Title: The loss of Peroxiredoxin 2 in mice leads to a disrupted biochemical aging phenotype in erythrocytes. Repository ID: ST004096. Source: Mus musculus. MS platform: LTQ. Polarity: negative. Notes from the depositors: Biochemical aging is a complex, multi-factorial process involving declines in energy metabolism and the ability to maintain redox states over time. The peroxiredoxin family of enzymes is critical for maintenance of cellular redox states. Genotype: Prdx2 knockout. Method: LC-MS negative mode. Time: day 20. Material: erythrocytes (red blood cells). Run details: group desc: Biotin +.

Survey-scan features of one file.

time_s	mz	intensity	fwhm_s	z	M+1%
216	434.7	1.7e3	3	-	-
216	373.6	1.5e3	6	-	-
216	349.8	1.1e3	9	-	-
216	344.3	9.5e2	6	-	-
216	506.0	2.0e3	7	-	-
216	312.1	1.4e3	2	-	-
216	476.2	1.4e3	6	-	-
216	472.6	9.6e2	14	-	-
217	325.3	1.4e3	2	-	-
217	280.3	1.4e3	11	-	-
217	505.5	1.2e3	6	-	-
217	461.0	1.2e3	4	-	-
217	362.8	1.0e3	5	-	-
217	624.1	9.7e2	3	-	-
217	413.7	9.7e2	6	-	-
217	111.2	2.4e3	5	-	-
217	513.2	1.8e3	4	-	-
217	268.2	1.6e3	7	-	-
217	301.1	1.4e3	5	-	-
217	527.1	1.0e3	2	-	-
217	300.1	9.6e2	5	-	-
217	398.1	9.6e2	3	-	-
217	567.0	9.5e2	3	-	-
217	482.4	9.4e2	5	1	51
218	469.1	5.7e3	2	1	28
218	242.4	2.3e3	7	-	-
218	512.9	2.3e3	3	-	-
218	372.5	1.8e3	9	-	-
218	514.0	1.4e3	2	-	-
218	303.2	1.4e3	4	-	-
218	487.3	1.1e3	2	-	-
218	332.4	1.0e3	6	-	-
218	507.1	1.0e3	8	-	-
218	329.7	1.5e3	6	-	-
218	416.8	1.3e3	9	-	-
218	433.2	1.1e3	6	-	-
218	304.0	9.7e2	3	-	-
218	387.3	1.0e3	7	-	-
218	540.0	1.0e3	5	-	-
219	224.1	1.5e3	3	-	-
219	456.0	1.5e3	5	-	-
219	439.9	1.4e3	4	-	-
219	272.2	1.2e3	3	-	-
219	462.2	1.1e3	11	-	-
219	490.6	9.9e2	10	-	-
219	290.9	9.2e2	17	-	-
219	379.0	1.1e3	3	-	-
219	435.2	9.8e2	3	-	-
219	292.2	9.6e2	2	-	-
220	456.5	1.2e3	11	-	-
220	405.7	1.1e3	4	-	-
220	343.1	1.0e3	4	-	-
220	406.6	9.6e2	5	-	-
220	345.2	9.4e2	3	-	-
220	144.4	5.1e3	7	-	-
220	267.0	1.8e3	16	-	-
220	302.3	1.4e3	2	-	-
220	371.0	1.2e3	5	-	-
220	524.2	1.1e3	13	-	-
220	477.7	1.0e3	11	-	-
221	325.2	4.4e3	2	-	-
221	502.4	1.1e3	5	-	-
221	462.5	1.0e3	11	-	-
221	481.1	9.6e2	3	-	-
221	315.6	9.6e2	2	-	-
221	492.5	9.6e2	6	-	-
222	417.6	1.5e3	4	-	-
222	156.2	1.4e3	3	-	-
222	415.7	1.2e3	2	-	-
222	578.8	1.0e3	4	-	-
222	494.1	9.2e2	4	-	-
222	427.6	1.2e3	4	-	-
222	367.5	1.0e3	2	-	-
223	350.6	1.8e3	37	-	-
223	208.1	1.5e3	13	-	-
223	310.6	1.2e3	3	-	-
223	447.3	1.1e3	2	-	-
223	442.8	1.0e3	7	-	-
223	428.9	9.7e2	7	-	-
223	303.1	1.2e3	4	-	-
223	252.1	1.0e3	4	-	-
224	518.2	1.2e3	3	-	-
224	348.6	9.5e2	15	-	-
224	257.2	2.1e3	6	-	-
224	266.2	1.0e3	3	-	-
224	482.2	1.0e3	3	-	-
224	424.2	9.9e2	5	-	-
224	478.5	9.2e2	4	-	-
225	326.6	1.8e3	5	-	-
225	388.7	1.3e3	5	-	-
225	498.3	1.2e3	3	-	-
225	246.7	1.2e3	6	-	-
225	313.4	1.1e3	2	-	-
225	446.9	2.0e3	3	1	43
225	309.0	1.2e3	5	-	-
225	432.7	1.0e3	4	-	-
225	345.6	9.7e2	7	-	-
225	531.1	9.3e2	4	-	-
226	210.1	1.3e3	4	-	-
226	574.1	1.2e3	3	-	-
226	492.0	1.0e3	4	-	-
226	365.4	9.9e2	3	-	-
226	417.2	2.0e3	4	-	-
226	218.1	1.1e3	5	-	-
226	394.4	9.4e2	7	-	-
227	355.9	1.1e3	6	-	-
227	231.0	1.7e3	25	-	-
227	524.5	1.3e3	6	-	-
227	272.3	1.3e3	7	-	-
227	373.5	1.3e3	11	-	-
227	436.0	1.1e3	5	-	-
227	353.7	1.0e3	2	-	-
227	450.8	9.5e2	5	-	-
228	376.6	1.0e3	11	-	-
228	362.9	1.0e3	5	-	-
228	301.2	2.3e3	4	-	-
228	470.7	1.3e3	4	-	-
228	501.6	1.3e3	6	-	-
228	327.9	1.1e3	5	-	-
229	418.3	2.6e3	25	-	-
229	390.1	1.3e3	5	-	-
229	434.5	1.1e3	5	-	-
229	414.2	9.4e2	2	-	-
229	204.2	2.5e3	2	-	-
229	313.2	1.9e3	3	-	-
229	454.1	1.8e3	2	-	-
229	331.5	1.1e3	4	-	-
229	409.7	9.9e2	8	-	-
229	392.2	9.5e2	3	-	-
230	281.2	1.1e4	3	1	31
230	386.4	1.1e3	7	-	-
230	413.4	1.1e3	11	-	-
230	252.4	1.0e3	9	-	-
230	516.3	1.0e3	5	-	-
230	394.9	9.4e2	9	-	-
230	274.2	1.2e3	6	-	-
230	444.2	1.0e3	4	-	-
230	521.7	9.3e2	7	-	-
230	353.2	1.0e3	5	-	-
231	500.1	1.8e3	5	-	-
231	502.2	1.7e3	10	1	41
231	228.3	3.8e3	3	-	-
231	403.2	1.8e3	2	-	-
231	699.5	1.3e3	3	1	28
231	398.4	9.7e2	6	-	-
232	462.3	1.0e3	4	-	-
232	328.6	2.1e3	31	-	-
232	246.1	1.5e3	8	-	-
232	272.7	1.5e3	9	-	-
232	378.7	1.2e3	11	-	-
232	442.6	1.0e3	3	-	-
233	274.9	1.7e3	9	-	-
233	500.6	1.5e3	6	-	-
233	419.1	1.2e3	4	-	-
233	481.8	1.1e3	3	-	-
233	296.4	1.0e3	12	-	-
233	385.2	9.8e2	3	-	-
233	341.3	1.3e3	3	-	-
233	384.4	1.2e3	3	-	-
233	412.1	1.1e3	2	-	-
234	111.2	2.6e3	6	-	-
234	482.6	1.2e3	3	-	-
234	447.6	1.0e3	4	-	-
234	419.5	1.0e3	6	-	-
234	371.7	9.7e2	10	-	-
234	433.7	9.6e2	6	-	-
234	337.2	9.8e2	10	-	-
235	285.2	1.2e3	6	-	-
235	427.3	1.2e3	7	-	-
235	472.6	9.2e2	5	-	-
235	524.1	1.3e3	7	-	-
235	501.9	1.1e3	10	-	-
235	380.8	1.1e3	4	-	-
235	408.8	9.7e2	2	-	-
235	120.3	2.6e3	14	-	-
235	429.1	1.1e3	9	-	-
235	409.4	1.0e3	7	-	-
236	350.6	1.6e3	4	-	-
236	490.5	1.1e3	6	1	50
236	456.5	1.6e3	14	-	-
236	413.8	1.3e3	3	-	-
236	345.2	1.3e3	5	-	-
236	420.5	1.2e3	3	-	-
236	504.4	1.0e3	3	-	-
237	330.6	2.0e3	26	-	-
237	529.8	1.2e3	2	-	-
237	430.8	9.9e2	3	-	-
237	429.9	9.5e2	5	-	-
237	396.8	1.6e3	4	-	-
237	454.2	1.2e3	3	-	-
237	265.2	1.1e3	2	-	-
237	268.3	1.1e3	7	-	-
237	427.9	9.7e2	5	-	-
238	202.2	2.0e3	5	-	-
238	339.3	1.6e3	2	-	-
238	502.9	1.6e3	2	-	-
238	315.3	1.1e3	6	-	-
238	461.5	1.1e3	3	-	-
238	482.4	9.8e2	5	-	-
238	390.8	9.8e2	3	-	-
